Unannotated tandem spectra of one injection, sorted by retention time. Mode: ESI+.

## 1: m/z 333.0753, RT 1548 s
315.077(999)
316.145(199)
297.106(163)
305.219(125)
287.209(123)
273.090(105)
237.217(100)
314.166(100)
301.251(100)
274.193(97)
289.191(84)
219.238(83)
304.128(71)
253.096(70)
259.051(69)
148.074(67)
271.320(63)
286.209(57)
306.040(56)
163.146(53)
210.011(52)
246.200(52)
292.025(51)
247.256(50)
263.153(48)
258.008(43)
260.190(40)
254.132(37)

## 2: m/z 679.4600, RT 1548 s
621.240(999)
559.515(968)
660.989(815)
635.481(634)
662.264(586)
359.135(563)
620.533(546)
661.550(543)
408.942(467)
614.875(461)
506.752(348)
422.234(322)
280.215(316)
517.421(312)
357.201(302)
636.063(297)
473.400(291)
619.384(288)
657.387(281)
543.201(268)
552.476(266)
533.061(251)
556.496(251)
642.216(249)
600.356(241)
520.063(234)
598.587(233)
460.012(229)

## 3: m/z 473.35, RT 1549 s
431.227(999)
413.191(924)
455.271(470)
456.158(166)
454.539(94)
437.304(92)
430.114(87)
428.484(72)
327.193(59)
275.229(52)
414.025(50)
429.316(48)
361.284(47)
357.229(43)
446.435(42)
442.251(41)
427.320(40)
199.087(39)
347.179(36)
414.676(35)
346.359(35)
385.227(35)
445.161(33)
345.359(32)
405.032(31)
419.190(30)

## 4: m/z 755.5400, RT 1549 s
696.383(999)
737.403(367)
695.225(222)
736.827(154)
572.015(138)
609.259(134)
375.197(114)
711.439(112)
550.842(86)
719.259(81)
393.422(76)
695.798(72)
434.779(69)
572.715(68)
727.322(66)
639.009(39)
453.073(38)
697.639(38)
442.362(36)
709.214(36)
543.726(35)
645.183(35)
726.342(33)
711.949(32)
419.430(31)
691.038(31)
478.395(31)
343.281(31)

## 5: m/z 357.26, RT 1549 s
339.083(999)
315.138(679)
340.022(315)
312.212(230)
311.064(194)
298.218(185)
314.040(172)
328.971(140)
329.997(119)
320.975(116)
241.133(96)
313.026(95)
325.125(91)
295.298(90)
257.097(89)
297.081(87)
296.104(84)
316.340(73)
338.288(70)
271.187(57)
293.243(57)
342.247(57)
175.087(54)
249.157(53)
255.243(53)
189.169(53)
299.236(50)
284.157(49)

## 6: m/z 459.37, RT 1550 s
441.062(999)
459.365(534)
401.215(516)
442.157(514)
415.245(322)
343.078(305)
413.156(235)
431.032(214)
416.232(205)
423.403(184)
400.341(155)
328.278(132)
432.166(128)
345.112(111)
371.277(110)
359.058(109)
289.114(84)
413.828(82)
351.231(78)
427.122(78)
399.291(75)
397.242(75)
353.235(75)
344.278(72)
331.287(71)
186.923(68)
355.311(67)
275.291(67)

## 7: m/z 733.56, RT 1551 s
715.336(999)
615.405(267)
226.153(251)
569.165(221)
497.311(220)
621.236(218)
632.241(215)
661.281(209)
705.375(206)
591.075(202)
714.666(195)
673.547(186)
371.382(178)
478.175(175)
381.289(164)
405.356(156)
690.696(148)
324.794(147)
608.015(136)
369.308(132)
345.340(131)
607.247(124)
430.985(110)
672.948(107)
689.084(103)
384.954(102)
474.454(99)
387.178(98)

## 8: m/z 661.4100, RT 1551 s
589.367(999)
476.157(341)
617.191(217)
543.193(202)
642.759(201)
634.165(177)
449.207(170)
590.798(140)
643.313(130)
643.946(129)
543.741(128)
534.477(122)
349.240(122)
345.213(117)
477.566(113)
575.901(111)
548.482(109)
619.444(109)
544.401(93)
480.141(89)
462.321(89)
582.938(88)
483.058(87)
381.225(86)
430.207(85)
633.419(76)
590.132(74)
341.049(74)

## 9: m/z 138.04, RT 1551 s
96.091(999)
110.127(347)
119.908(200)
96.999(187)
121.059(151)
111.147(102)
68.901(78)
94.872(61)
108.964(46)
67.946(46)
84.089(35)

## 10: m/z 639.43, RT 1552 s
621.181(999)
611.196(825)
540.791(466)
526.293(454)
622.557(395)
389.146(353)
440.206(345)
595.215(320)
511.658(317)
431.226(314)
603.288(309)
622.018(296)
425.357(272)
528.324(259)
559.162(228)
457.324(213)
448.853(210)
493.303(195)
521.063(190)
598.467(180)
594.182(174)
464.177(169)
577.415(169)
571.049(163)
385.307(157)
495.335(151)
402.975(146)
580.521(142)

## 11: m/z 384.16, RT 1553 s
366.227(999)
367.175(314)
356.261(187)
348.058(185)
340.265(137)
365.428(126)
324.259(122)
338.149(120)
311.307(108)
339.316(103)
296.165(98)
165.954(96)
314.146(86)
307.030(78)
264.952(70)
280.204(65)
284.300(63)
342.093(62)
141.113(62)
325.301(62)
322.230(62)
254.176(61)
362.663(61)
272.217(60)
267.312(57)
247.199(53)
323.178(53)
326.287(52)

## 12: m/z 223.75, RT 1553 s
205.046(999)
206.088(821)
182.886(659)
177.047(407)
165.067(358)
207.122(268)
181.174(258)
178.104(246)
182.199(198)
179.219(196)
164.106(173)
195.081(173)
166.973(159)
149.885(138)
153.060(125)
149.126(118)
125.028(106)
120.969(95)
151.088(94)
180.119(94)
166.081(84)
207.994(79)
168.213(78)
192.035(73)
187.158(71)
134.880(62)
124.003(61)
139.138(61)

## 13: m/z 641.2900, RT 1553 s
343.308(999)
623.004(567)
595.253(512)
605.259(242)
611.111(222)
513.226(190)
514.204(180)
445.661(161)
612.562(148)
598.357(147)
440.493(129)
515.162(125)
596.819(122)
609.176(115)
553.475(114)
338.961(105)
454.368(104)
316.145(100)
485.584(91)
573.851(91)
583.497(90)
200.226(86)
381.397(82)
511.282(80)
626.262(79)
624.646(79)
585.919(75)
369.029(73)

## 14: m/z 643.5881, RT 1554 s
625.190(999)
626.209(656)
344.129(390)
523.260(290)
539.313(279)
598.145(271)
607.267(270)
602.343(247)
403.289(240)
585.467(214)
307.251(195)
408.651(182)
256.163(180)
581.556(174)
582.827(169)
572.730(163)
282.206(159)
415.075(153)
562.546(151)
548.255(145)
492.499(143)
516.200(141)
343.299(134)
600.344(130)
258.259(127)
278.990(121)
404.868(114)
351.264(112)

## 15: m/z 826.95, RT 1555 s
808.647(999)
739.315(244)
505.207(232)
410.166(225)
779.727(224)
719.884(222)
809.393(208)
458.304(206)
782.992(194)
706.761(188)
595.309(186)
765.446(174)
416.121(171)
588.205(171)
528.153(150)
737.168(132)
695.116(129)
764.062(125)
667.327(123)
434.323(117)
613.952(112)
720.740(110)
759.004(109)
676.748(108)
758.257(107)
568.577(107)
393.332(105)
659.010(105)

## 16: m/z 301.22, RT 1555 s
283.232(999)
219.039(558)
284.144(301)
255.085(182)
273.079(162)
240.968(133)
259.222(122)
274.269(114)
231.081(113)
227.246(101)
258.120(75)
228.091(73)
163.035(69)
243.022(67)
286.126(63)
265.073(63)
213.148(62)
257.140(61)
268.956(55)
242.213(50)
240.177(49)
256.174(45)
201.250(45)
122.974(44)
187.027(43)
271.170(38)
233.096(38)
221.110(37)

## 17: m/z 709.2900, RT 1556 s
690.830(999)
581.137(935)
691.397(879)
672.853(498)
673.430(477)
457.214(388)
483.010(356)
393.876(347)
241.921(346)
662.927(334)
665.494(325)
540.833(324)
682.153(281)
509.555(255)
680.950(236)
343.998(225)
663.617(217)
661.201(212)
505.565(211)
462.283(204)
432.870(202)
427.293(202)
651.603(196)
343.253(188)
635.411(187)
661.702(187)
388.318(180)
671.627(175)

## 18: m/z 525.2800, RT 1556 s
507.173(999)
481.223(441)
508.139(311)
482.287(156)
421.228(136)
489.091(131)
343.182(125)
457.371(105)
305.037(104)
467.173(102)
443.198(101)
398.281(91)
351.247(91)
496.195(86)
495.184(82)
394.082(82)
491.158(80)
510.335(73)
438.328(70)
479.091(67)
497.095(66)
498.260(64)
430.756(63)
408.251(62)
355.196(61)
409.011(61)
426.232(59)
385.029(58)

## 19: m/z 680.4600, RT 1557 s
663.163(999)
662.169(718)
634.843(554)
621.479(553)
635.797(508)
636.575(428)
563.789(374)
608.484(366)
534.372(308)
589.378(298)
582.117(282)
622.856(273)
547.594(260)
389.430(254)
507.481(227)
422.400(219)
409.689(208)
493.253(208)
383.744(197)
397.237(195)
627.426(190)
383.226(168)
327.243(164)
562.401(155)
315.994(152)
525.919(149)
639.481(137)
623.598(137)

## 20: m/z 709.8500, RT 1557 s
664.675(999)
691.160(551)
692.380(412)
673.610(373)
663.889(344)
645.080(322)
589.160(321)
461.237(307)
666.165(291)
538.053(266)
629.302(254)
425.255(249)
640.712(207)
381.310(196)
524.065(195)
583.758(194)
472.225(193)
651.468(162)
529.367(156)
270.865(142)
581.523(142)
610.257(128)
563.255(117)
570.408(114)
457.394(113)
668.231(105)
637.457(104)
555.346(98)

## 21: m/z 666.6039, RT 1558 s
649.138(999)
648.263(725)
602.368(353)
439.533(308)
491.320(295)
445.078(270)
425.122(253)
630.308(226)
595.406(218)
586.372(209)
620.809(201)
428.788(199)
630.895(190)
435.315(188)
537.684(173)
638.769(172)
355.335(171)
623.382(169)
625.967(168)
585.393(164)
562.521(163)
546.286(152)
247.056(144)
593.549(141)
438.107(139)
338.245(139)
335.104(139)
365.220(128)

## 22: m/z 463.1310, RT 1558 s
445.092(999)
444.150(747)
418.064(196)
445.890(181)
446.446(159)
435.088(147)
420.307(142)
416.281(138)
419.143(118)
403.418(117)
417.305(111)
426.153(107)
337.174(98)
405.344(97)
427.049(91)
401.222(89)
379.230(88)
391.148(85)
316.189(84)
343.293(79)
404.036(78)
365.368(77)
378.388(69)
377.076(65)
421.084(64)
332.199(60)
213.862(58)
271.121(57)

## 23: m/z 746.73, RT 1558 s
728.071(999)
729.342(668)
382.102(350)
639.350(237)
688.104(219)
571.328(211)
702.154(206)
686.339(194)
714.101(189)
465.146(176)
398.101(171)
613.570(169)
284.219(166)
710.351(166)
373.022(165)
700.935(161)
306.067(156)
666.908(148)
689.481(139)
629.224(139)
483.559(137)
388.095(125)
357.068(123)
308.310(118)
285.969(117)
409.336(109)
466.236(104)
480.119(104)

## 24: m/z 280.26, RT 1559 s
263.218(999)
245.181(615)
262.103(529)
252.056(147)
221.000(134)
265.155(116)
156.040(111)
236.243(103)
223.994(96)
234.268(95)
234.974(88)
169.908(80)
244.045(78)
252.980(68)
165.059(67)
133.124(64)
189.174(58)
192.999(55)
168.019(54)
200.136(53)
222.131(52)
95.029(51)
174.939(49)
182.162(49)
264.085(48)
238.117(47)
196.161(44)
162.988(44)

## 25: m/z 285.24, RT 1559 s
253.081(999)
267.065(196)
235.212(122)
268.049(114)
270.968(82)
257.003(56)
241.077(49)
217.058(48)
226.186(41)
243.159(39)
239.263(37)

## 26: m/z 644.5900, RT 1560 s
626.029(999)
626.897(435)
601.256(306)
627.517(301)
562.179(290)
544.797(224)
455.194(186)
393.316(172)
517.310(170)
585.566(167)
462.192(161)
274.189(150)
490.329(146)
457.391(129)
582.084(121)
538.140(119)
597.600(111)
581.187(111)
503.467(107)
448.157(106)
483.571(100)
613.233(97)
465.335(95)
587.015(94)
368.808(91)
373.028(88)
342.975(85)
318.058(85)

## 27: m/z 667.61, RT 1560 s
649.261(999)
650.232(796)
607.215(652)
639.354(622)
343.160(459)
620.816(456)
648.716(420)
603.692(384)
585.475(366)
595.380(327)
623.495(296)
516.251(234)
347.376(233)
594.236(214)
575.907(213)
629.851(212)
329.094(212)
609.145(206)
621.391(206)
346.831(200)
521.222(190)
599.293(188)
381.327(182)
452.811(180)
584.231(179)
379.281(175)
581.349(167)
493.450(163)

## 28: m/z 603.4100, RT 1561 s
375.189(999)
585.306(969)
567.158(592)
534.940(348)
586.105(342)
561.231(289)
519.426(287)
544.002(230)
568.679(227)
382.232(215)
575.334(214)
407.115(187)
489.192(183)
541.055(180)
545.490(160)
543.153(149)
386.075(145)
560.276(141)
472.472(138)
547.480(135)
571.429(127)
584.503(125)
557.289(123)
462.328(119)
482.472(116)
559.289(115)
305.159(114)
517.099(112)

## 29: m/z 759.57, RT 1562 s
713.223(999)
741.277(771)
723.263(770)
679.504(632)
587.126(583)
742.511(564)
701.296(496)
715.098(440)
677.213(433)
750.423(429)
639.372(394)
700.741(381)
719.306(376)
427.191(368)
674.942(359)
475.424(326)
759.569(313)
731.009(310)
656.810(299)
481.009(272)
421.069(267)
555.072(263)
678.590(263)
287.177(256)
702.632(252)
285.280(250)
429.069(247)
351.984(245)

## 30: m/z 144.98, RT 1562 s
103.853(999)
127.030(106)
88.104(59)
98.903(58)
85.898(48)
84.972(31)

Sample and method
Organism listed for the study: Coral reef sea water
Acquired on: 7T LTQ FT Ultra, Thermo Fisher Scientific
Study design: Dissolved organic matter in reef seawater was profiled to test how sponge metabolism changes its composition. Seawater entering (inhalant) and exiting (exhalent) two Caribbean sponge species was compared with off reef seawater.
Run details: setting: near-shore hard bottom reef; treatment: off reef seawater; material: seawater dissolved organic matter extract; method: reverse phase LC, positive ESI, FT-ICR
Project: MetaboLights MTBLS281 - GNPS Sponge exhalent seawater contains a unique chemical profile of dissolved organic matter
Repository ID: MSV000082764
